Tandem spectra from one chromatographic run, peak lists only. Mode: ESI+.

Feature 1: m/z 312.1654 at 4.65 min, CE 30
- 70.066[362]
- 76.980[274]
- 84.081[334]
- 103.039[652]
- 110.072[333]
- 116.071[544]
- 116.893[269]
- 127.050[275]
- 141.102[787]
- 169.098[364]
- 221.102[389]
- 312.162[999]

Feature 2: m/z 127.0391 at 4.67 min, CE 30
- 64.021[526]
- 65.321[553]
- 69.769[999]
- 78.929[504]

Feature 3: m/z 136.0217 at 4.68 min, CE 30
- 52.152[359]
- 54.221[349]
- 72.527[382]
- 82.719[359]
- 97.422[430]
- 108.151[391]
- 136.022[999]

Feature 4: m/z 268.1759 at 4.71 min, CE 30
- 67.055[448]
- 70.065[447]
- 73.029[596]
- 84.081[504]
- 94.995[390]
- 103.039[655]
- 120.080[525]
- 134.096[647]
- 178.086[858]
- 184.100[455]
- 205.098[999]
- 216.841[403]
- 223.117[925]

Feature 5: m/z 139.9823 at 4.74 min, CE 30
- 60.257[185]
- 72.624[182]
- 82.784[179]
- 97.422[200]
- 113.047[182]
- 116.966[999]
- 139.982[717]

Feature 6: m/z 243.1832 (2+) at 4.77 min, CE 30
- 62.061[176]
- 70.066[44]
- 81.070[107]
- 84.081[53]
- 102.091[999]
- 103.095[55]
- 123.117[267]
- 124.120[40]
- 157.134[70]
- 215.180[44]
- 243.183[335]
- 302.197[353]
- 303.199[74]
- 424.306[64]

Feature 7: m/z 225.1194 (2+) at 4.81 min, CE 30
- 58.996[137]
- 60.081[185]
- 85.029[371]
- 86.990[126]
- 105.000[118]
- 107.086[188]
- 144.102[98]
- 155.604[999]
- 156.106[148]
- 161.107[83]
- 166.058[83]
- 167.107[103]
- 179.070[107]
- 284.185[106]

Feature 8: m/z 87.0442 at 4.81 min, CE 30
- 53.039[55]
- 70.066[999]
- 71.050[126]
- 87.044[150]

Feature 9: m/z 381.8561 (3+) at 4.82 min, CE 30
- 86.097[166]
- 87.056[176]
- 110.071[965]
- 117.066[368]
- 120.081[147]
- 145.061[331]
- 156.077[999]
- 376.181[202]
- 381.857[345]
- 443.233[165]
- 500.253[399]
- 500.754[239]
- 528.764[415]
- 529.268[189]

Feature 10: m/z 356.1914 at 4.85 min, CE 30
- 70.066[277]
- 91.058[133]
- 103.038[131]
- 205.193[129]
- 240.259[140]
- 266.742[127]
- 293.125[225]
- 356.191[999]

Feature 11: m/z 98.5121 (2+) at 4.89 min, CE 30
- 55.055[176]
- 57.935[120]
- 69.442[90]
- 70.066[139]
- 71.050[81]
- 72.938[121]
- 79.055[234]
- 81.070[999]
- 87.004[187]
- 90.948[62]
- 97.010[68]
- 98.512[62]
- 113.964[156]
- 131.974[110]

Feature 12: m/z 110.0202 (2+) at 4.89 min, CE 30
- 52.796[999]
- 114.466[971]

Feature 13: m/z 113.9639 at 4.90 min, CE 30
- 50.334[734]
- 50.523[878]
- 60.586[999]
- 62.769[797]
- 82.009[875]

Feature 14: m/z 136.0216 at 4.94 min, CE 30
- 64.829[352]
- 101.311[412]
- 123.115[370]
- 136.021[999]

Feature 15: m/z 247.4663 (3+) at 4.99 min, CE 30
- 56.050[650]
- 70.066[429]
- 74.061[999]
- 84.044[370]
- 109.028[223]
- 118.065[363]
- 127.039[342]
- 136.075[225]
- 146.060[283]
- 179.103[268]
- 238.642[210]
- 260.634[299]
- 320.172[471]
- 320.672[249]

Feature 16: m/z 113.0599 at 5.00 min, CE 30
- 55.984[308]
- 57.443[366]
- 61.460[368]
- 66.109[390]
- 68.367[649]
- 68.371[999]
- 75.732[322]
- 92.281[294]
- 92.296[318]
- 97.423[849]
- 97.429[379]

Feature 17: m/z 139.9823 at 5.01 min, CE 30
- 54.889[312]
- 75.587[294]
- 78.633[312]
- 81.542[329]
- 84.376[340]
- 97.426[366]
- 116.966[999]
- 139.982[677]

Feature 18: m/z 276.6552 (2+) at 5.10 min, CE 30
- 68.682[108]
- 84.045[106]
- 84.081[164]
- 86.097[999]
- 129.102[347]
- 132.102[125]
- 136.076[288]
- 188.106[68]
- 222.124[77]
- 240.135[167]
- 247.144[65]
- 375.203[69]
- 385.187[102]
- 403.198[174]

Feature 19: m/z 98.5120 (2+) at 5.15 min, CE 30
- 52.497[52]
- 53.039[54]
- 55.055[157]
- 57.935[100]
- 69.034[50]
- 69.441[104]
- 70.066[127]
- 72.938[147]
- 79.055[278]
- 81.070[999]
- 87.004[196]
- 90.947[54]
- 113.964[139]
- 131.974[65]

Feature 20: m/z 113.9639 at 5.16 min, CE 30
- 50.698[999]

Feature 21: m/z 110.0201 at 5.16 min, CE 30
- 50.191[225]
- 51.879[223]
- 66.240[250]
- 68.558[999]
- 71.528[239]
- 97.422[569]
- 97.428[269]

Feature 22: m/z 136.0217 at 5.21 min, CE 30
- 57.113[247]
- 74.892[308]
- 88.758[282]
- 92.429[299]
- 97.425[423]
- 121.008[304]
- 136.021[999]

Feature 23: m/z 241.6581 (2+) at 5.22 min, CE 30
- 68.942[78]
- 70.066[885]
- 72.081[999]
- 84.081[121]
- 97.425[99]
- 106.597[85]
- 112.087[88]
- 116.070[944]
- 127.086[93]
- 138.066[73]
- 239.150[710]
- 268.177[537]
- 339.252[66]
- 383.240[132]

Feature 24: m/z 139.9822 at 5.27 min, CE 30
- 108.929[202]
- 111.015[189]
- 116.966[999]
- 139.982[643]

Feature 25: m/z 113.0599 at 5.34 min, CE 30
- 50.375[319]
- 68.487[999]
- 72.602[314]
- 80.220[343]
- 110.439[322]

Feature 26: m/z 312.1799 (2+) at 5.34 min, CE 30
- 70.066[64]
- 86.097[135]
- 120.081[999]
- 121.084[59]
- 158.093[56]
- 175.119[120]
- 176.107[171]
- 187.144[83]
- 221.129[140]
- 245.124[79]
- 249.123[58]
- 262.151[85]
- 375.235[237]
- 476.283[168]

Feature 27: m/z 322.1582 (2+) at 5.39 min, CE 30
- 60.045[159]
- 84.081[999]
- 86.097[153]
- 87.044[201]
- 89.060[270]
- 103.039[812]
- 129.102[197]
- 133.086[155]
- 135.068[259]
- 136.076[297]
- 146.060[286]
- 164.107[593]
- 181.097[163]
- 182.081[183]

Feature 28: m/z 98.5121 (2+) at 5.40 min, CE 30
- 53.039[92]
- 55.055[189]
- 57.936[121]
- 70.066[165]
- 70.298[83]
- 71.050[117]
- 72.938[116]
- 79.055[248]
- 81.070[999]
- 87.004[149]
- 97.010[77]
- 113.964[149]
- 115.964[76]
- 131.974[130]

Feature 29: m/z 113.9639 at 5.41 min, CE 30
- 69.442[999]
- 70.035[440]
- 82.355[476]
- 97.423[550]

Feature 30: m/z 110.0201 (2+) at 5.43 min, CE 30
- 50.031[846]
- 52.825[842]
- 61.702[857]
- 63.420[903]
- 81.176[892]
- 113.725[999]

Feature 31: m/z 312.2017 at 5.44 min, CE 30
- 86.097[999]
- 89.060[601]
- 101.060[929]
- 111.869[467]
- 120.081[665]
- 137.060[858]
- 137.940[486]
- 155.187[590]
- 183.119[466]
- 239.150[706]
- 264.815[539]
- 304.090[559]
- 312.200[904]

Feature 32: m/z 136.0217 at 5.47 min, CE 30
- 69.956[284]
- 84.281[304]
- 85.178[287]
- 113.665[339]
- 133.323[362]
- 136.022[999]

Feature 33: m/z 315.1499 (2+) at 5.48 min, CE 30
- 60.045[999]
- 68.749[110]
- 84.081[257]
- 86.097[85]
- 115.051[73]
- 118.065[86]
- 120.081[87]
- 129.102[277]
- 130.050[281]
- 136.076[106]
- 146.060[232]
- 233.093[154]
- 270.150[204]
- 397.209[156]

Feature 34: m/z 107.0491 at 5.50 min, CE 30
- 65.475[195]
- 68.407[999]
- 97.426[413]

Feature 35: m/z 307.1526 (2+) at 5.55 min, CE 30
- 70.066[282]
- 74.061[127]
- 84.081[999]
- 112.087[182]
- 118.065[127]
- 120.081[165]
- 129.102[332]
- 135.068[155]
- 136.076[452]
- 146.060[280]
- 165.054[139]
- 182.081[200]
- 203.081[221]
- 284.150[238]

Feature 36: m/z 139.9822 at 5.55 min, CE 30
- 53.404[348]
- 60.126[340]
- 94.020[379]
- 101.757[392]
- 116.966[999]
- 121.769[418]
- 127.204[441]
- 139.982[935]

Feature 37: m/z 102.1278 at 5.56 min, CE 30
- 79.338[836]
- 83.991[999]

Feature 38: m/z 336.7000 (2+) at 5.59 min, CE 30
- 59.050[85]
- 70.066[580]
- 84.081[188]
- 86.097[556]
- 88.040[77]
- 129.102[235]
- 139.039[999]
- 151.039[73]
- 156.102[93]
- 201.123[767]
- 229.119[89]
- 229.155[648]
- 230.157[76]
- 444.283[205]

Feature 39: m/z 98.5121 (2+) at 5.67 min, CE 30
- 53.039[63]
- 55.055[162]
- 57.034[70]
- 57.935[81]
- 70.066[153]
- 71.050[110]
- 72.938[140]
- 79.055[244]
- 81.070[999]
- 87.004[147]
- 88.005[94]
- 97.010[73]
- 113.964[183]
- 131.975[102]

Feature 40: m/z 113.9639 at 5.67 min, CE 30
- 54.359[999]
- 59.598[726]
- 60.959[879]
- 87.282[765]

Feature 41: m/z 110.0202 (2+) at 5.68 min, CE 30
- 57.435[129]
- 67.981[999]
- 68.443[132]
- 72.946[126]
- 97.427[460]
- 157.105[139]
- 157.595[158]
- 210.211[149]

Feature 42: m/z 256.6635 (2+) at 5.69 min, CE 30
- 57.071[122]
- 68.165[391]
- 70.066[708]
- 72.081[612]
- 84.081[193]
- 86.097[435]
- 97.423[142]
- 112.087[118]
- 114.091[999]
- 116.071[961]
- 194.154[117]
- 239.151[670]
- 298.189[149]
- 371.241[559]

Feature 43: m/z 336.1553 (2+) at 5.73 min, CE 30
- 56.050[247]
- 74.061[999]
- 84.045[146]
- 84.081[272]
- 86.097[97]
- 118.065[91]
- 120.081[100]
- 129.102[219]
- 136.076[133]
- 146.060[273]
- 247.108[78]
- 336.155[140]
- 425.203[124]
- 570.258[122]

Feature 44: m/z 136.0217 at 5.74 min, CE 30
- 53.094[225]
- 56.361[245]
- 61.024[289]
- 66.550[279]
- 96.677[230]
- 101.991[270]
- 114.712[268]
- 136.022[999]

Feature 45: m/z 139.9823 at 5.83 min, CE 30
- 79.873[278]
- 108.145[287]
- 116.966[999]
- 139.981[622]

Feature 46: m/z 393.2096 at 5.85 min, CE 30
- 70.066[27]
- 71.086[16]
- 72.081[12]
- 84.081[15]
- 86.096[25]
- 120.081[15]
- 149.023[21]
- 150.027[14]
- 226.155[20]
- 368.135[12]
- 378.652[12]
- 393.209[999]

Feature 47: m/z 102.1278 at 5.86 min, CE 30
- 67.954[999]
- 97.421[323]
- 97.428[320]

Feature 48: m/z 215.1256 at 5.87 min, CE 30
- 70.066[90]
- 86.097[97]
- 124.076[59]
- 127.112[54]
- 128.054[52]
- 145.134[108]
- 169.085[88]
- 215.126[999]

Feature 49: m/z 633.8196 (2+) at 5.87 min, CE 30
- 110.071[242]
- 159.077[113]
- 187.072[171]
- 187.108[999]
- 288.156[53]
- 300.156[145]
- 371.194[56]
- 615.808[75]
- 664.301[49]
- 896.448[60]
- 967.483[60]
- 1062.531[47]
- 1080.538[211]
- 1081.532[58]

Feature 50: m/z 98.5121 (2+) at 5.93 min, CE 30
- 55.055[134]
- 57.935[133]
- 70.066[164]
- 70.299[83]
- 71.050[78]
- 72.938[90]
- 79.055[286]
- 81.070[999]
- 87.004[139]
- 88.004[192]
- 97.009[69]
- 98.512[80]
- 113.964[137]
- 131.974[136]

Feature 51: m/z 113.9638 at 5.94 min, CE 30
- 72.923[817]
- 100.321[999]

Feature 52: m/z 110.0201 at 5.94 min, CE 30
- 68.752[999]
- 84.503[373]
- 85.927[334]
- 94.161[316]

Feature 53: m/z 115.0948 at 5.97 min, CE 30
- 52.245[477]
- 63.063[455]
- 69.444[999]
- 95.091[542]
- 97.423[929]

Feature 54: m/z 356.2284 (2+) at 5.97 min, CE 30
- 68.424[261]
- 70.066[225]
- 72.081[169]
- 86.097[380]
- 89.060[440]
- 101.060[999]
- 133.086[168]
- 200.139[382]
- 229.156[156]
- 239.150[148]
- 283.175[328]
- 311.168[178]
- 356.228[783]
- 484.322[340]

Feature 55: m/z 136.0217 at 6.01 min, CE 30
- 70.034[368]
- 70.173[323]
- 86.559[358]
- 95.083[294]
- 97.395[330]
- 136.022[999]

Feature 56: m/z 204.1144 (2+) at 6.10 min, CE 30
- 58.996[539]
- 60.045[143]
- 60.082[141]
- 68.666[145]
- 76.022[68]
- 85.029[999]
- 86.990[651]
- 105.000[206]
- 125.097[86]
- 181.112[124]
- 227.129[117]
- 244.155[529]
- 286.202[407]
- 287.205[80]

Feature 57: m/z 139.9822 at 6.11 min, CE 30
- 50.646[298]
- 70.603[454]
- 96.564[322]
- 101.477[335]
- 113.545[343]
- 116.966[999]
- 139.982[699]

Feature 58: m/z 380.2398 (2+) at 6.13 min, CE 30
- 67.957[324]
- 67.961[219]
- 70.066[164]
- 72.081[794]
- 86.097[372]
- 97.427[286]
- 120.081[178]
- 143.118[999]
- 154.705[95]
- 171.113[366]
- 175.119[253]
- 371.232[170]
- 589.369[503]
- 590.369[191]

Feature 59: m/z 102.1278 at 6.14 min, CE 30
- 61.010[217]
- 68.421[999]
- 97.422[390]
- 97.427[336]

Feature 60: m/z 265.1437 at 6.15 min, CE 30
- 86.096[840]
- 95.050[825]
- 95.086[999]
- 98.074[696]
- 120.081[799]
- 150.142[718]
- 163.204[750]
- 171.116[787]

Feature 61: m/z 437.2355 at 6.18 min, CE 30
- 70.065[11]
- 116.080[9]
- 125.077[9]
- 243.812[9]
- 437.236[999]

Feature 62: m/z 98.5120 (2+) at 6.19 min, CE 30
- 53.039[100]
- 55.055[157]
- 57.034[101]
- 57.936[72]
- 70.066[82]
- 70.298[53]
- 71.050[89]
- 72.938[79]
- 79.055[319]
- 81.070[999]
- 87.004[167]
- 113.964[121]
- 116.995[52]
- 131.974[92]

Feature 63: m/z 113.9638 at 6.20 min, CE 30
- 59.504[999]
- 80.279[989]
- 102.095[962]

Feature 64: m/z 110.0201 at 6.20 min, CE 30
- 52.148[170]
- 52.880[169]
- 60.766[232]
- 63.993[184]
- 67.980[249]
- 67.984[999]
- 87.480[177]
- 97.421[259]
- 97.426[605]

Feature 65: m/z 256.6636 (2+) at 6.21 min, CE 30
- 57.071[77]
- 70.066[586]
- 72.081[416]
- 86.097[306]
- 114.091[999]
- 116.071[741]
- 185.104[109]
- 211.158[106]
- 239.150[615]
- 240.154[69]
- 256.662[94]
- 298.188[137]
- 369.263[93]
- 371.240[418]

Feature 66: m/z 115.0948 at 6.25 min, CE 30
- 63.828[169]
- 68.357[403]
- 68.360[999]
- 90.303[206]
- 90.988[193]
- 97.422[197]
- 97.427[279]

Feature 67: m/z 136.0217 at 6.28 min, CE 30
- 53.835[298]
- 57.581[343]
- 68.444[295]
- 84.991[304]
- 97.423[333]
- 108.125[333]
- 129.646[350]
- 136.022[999]

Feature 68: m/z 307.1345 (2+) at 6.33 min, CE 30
- 74.060[999]
- 84.045[165]
- 120.081[319]
- 130.065[208]
- 136.076[301]
- 146.060[415]
- 162.055[166]
- 188.071[334]
- 203.082[274]
- 221.128[320]
- 247.108[317]
- 261.620[240]
- 275.620[754]
- 276.120[160]

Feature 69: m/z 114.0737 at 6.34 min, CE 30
- 57.378[350]
- 67.321[324]
- 67.483[395]
- 68.401[999]
- 68.405[644]
- 71.048[372]
- 73.509[406]
- 84.428[331]
- 84.498[331]
- 97.424[707]

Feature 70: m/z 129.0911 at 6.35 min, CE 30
- 67.075[999]

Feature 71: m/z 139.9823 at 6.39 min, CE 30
- 60.038[289]
- 116.966[999]
- 129.143[322]
- 139.982[738]

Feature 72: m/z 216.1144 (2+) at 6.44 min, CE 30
- 55.055[61]
- 60.081[93]
- 68.445[114]
- 79.055[116]
- 85.029[222]
- 97.425[66]
- 103.039[56]
- 107.049[973]
- 107.085[63]
- 108.052[79]
- 155.605[118]
- 162.112[999]
- 163.116[74]
- 310.202[73]

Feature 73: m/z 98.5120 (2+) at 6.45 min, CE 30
- 55.055[123]
- 56.943[60]
- 57.935[101]
- 61.710[59]
- 69.071[68]
- 70.066[154]
- 72.938[165]
- 79.055[233]
- 81.070[999]
- 87.004[313]
- 91.756[60]
- 97.009[65]
- 113.964[249]
- 131.974[111]

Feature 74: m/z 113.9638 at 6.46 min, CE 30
- 56.217[811]
- 71.500[999]
- 71.658[819]
- 88.245[748]
- 92.575[724]

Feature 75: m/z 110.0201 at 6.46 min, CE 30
- 55.273[218]
- 68.288[999]
- 74.616[208]
- 77.440[242]
- 97.422[459]
- 97.427[373]

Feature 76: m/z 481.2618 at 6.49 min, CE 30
- 68.001[27]
- 70.066[7]
- 72.081[6]
- 481.262[999]

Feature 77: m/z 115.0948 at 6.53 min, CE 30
- 57.294[874]
- 58.267[796]
- 58.510[821]
- 58.789[852]
- 95.755[999]
- 95.881[944]

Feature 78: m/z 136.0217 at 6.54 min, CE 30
- 65.017[276]
- 69.163[281]
- 72.745[303]
- 86.740[273]
- 136.021[999]

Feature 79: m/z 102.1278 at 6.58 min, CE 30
- 52.070[901]
- 52.073[934]
- 52.911[700]
- 53.962[788]
- 55.892[774]
- 56.037[827]
- 61.999[744]
- 67.936[816]
- 68.880[999]
- 71.987[856]
- 74.007[977]
- 85.040[807]
- 87.987[897]

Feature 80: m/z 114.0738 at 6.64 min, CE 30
- 50.775[834]
- 53.029[842]
- 76.850[999]
- 107.180[945]
- 107.792[918]

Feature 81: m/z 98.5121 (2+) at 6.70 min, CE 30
- 53.039[65]
- 55.055[182]
- 57.034[71]
- 57.935[120]
- 68.447[195]
- 70.066[141]
- 71.050[78]
- 72.938[158]
- 79.055[277]
- 81.070[999]
- 87.004[269]
- 90.948[68]
- 113.964[178]
- 131.974[115]

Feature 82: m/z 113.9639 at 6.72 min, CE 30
- 62.776[798]
- 75.207[999]
- 78.266[817]
- 83.305[870]
- 84.080[761]

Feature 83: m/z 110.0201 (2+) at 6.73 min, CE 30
- 57.138[173]
- 66.351[154]
- 68.175[999]
- 80.599[175]
- 85.839[170]
- 85.895[184]
- 95.899[163]
- 97.425[554]
- 120.089[229]
- 120.134[211]
- 128.619[183]
- 214.739[174]

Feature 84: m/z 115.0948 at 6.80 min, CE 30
- 58.989[975]
- 70.762[999]

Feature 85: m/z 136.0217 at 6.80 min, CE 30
- 84.228[230]
- 132.270[244]
- 136.022[999]

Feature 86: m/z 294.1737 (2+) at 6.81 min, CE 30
- 68.140[215]
- 68.144[103]
- 72.081[999]
- 84.045[271]
- 86.097[420]
- 97.426[115]
- 101.071[460]
- 109.101[70]
- 118.086[204]
- 183.113[162]
- 201.124[89]
- 211.108[98]
- 276.127[77]
- 339.167[187]

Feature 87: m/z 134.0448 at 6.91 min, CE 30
- 87.298[999]

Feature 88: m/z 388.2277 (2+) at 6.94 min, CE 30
- 70.066[999]
- 72.081[101]
- 86.097[96]
- 89.060[85]
- 120.081[762]
- 175.119[174]
- 177.102[596]
- 185.093[120]
- 205.097[156]
- 286.182[860]
- 286.684[231]
- 474.304[185]
- 571.357[344]
- 572.360[137]

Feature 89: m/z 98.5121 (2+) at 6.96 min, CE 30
- 55.055[208]
- 57.935[105]
- 67.857[318]
- 70.066[192]
- 71.050[95]
- 72.938[105]
- 79.055[290]
- 81.070[999]
- 87.004[185]
- 97.010[60]
- 98.512[60]
- 113.964[183]
- 116.995[63]
- 131.975[63]

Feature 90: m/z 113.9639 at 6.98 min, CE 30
- 57.733[911]
- 76.581[999]
- 104.313[906]

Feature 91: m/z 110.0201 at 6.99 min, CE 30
- 52.029[926]
- 57.999[724]
- 60.898[935]
- 70.061[816]
- 70.967[926]
- 77.100[841]
- 82.960[999]
- 89.117[887]
- 101.919[795]

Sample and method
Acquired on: Thermo Scientific Q Exactive Plus
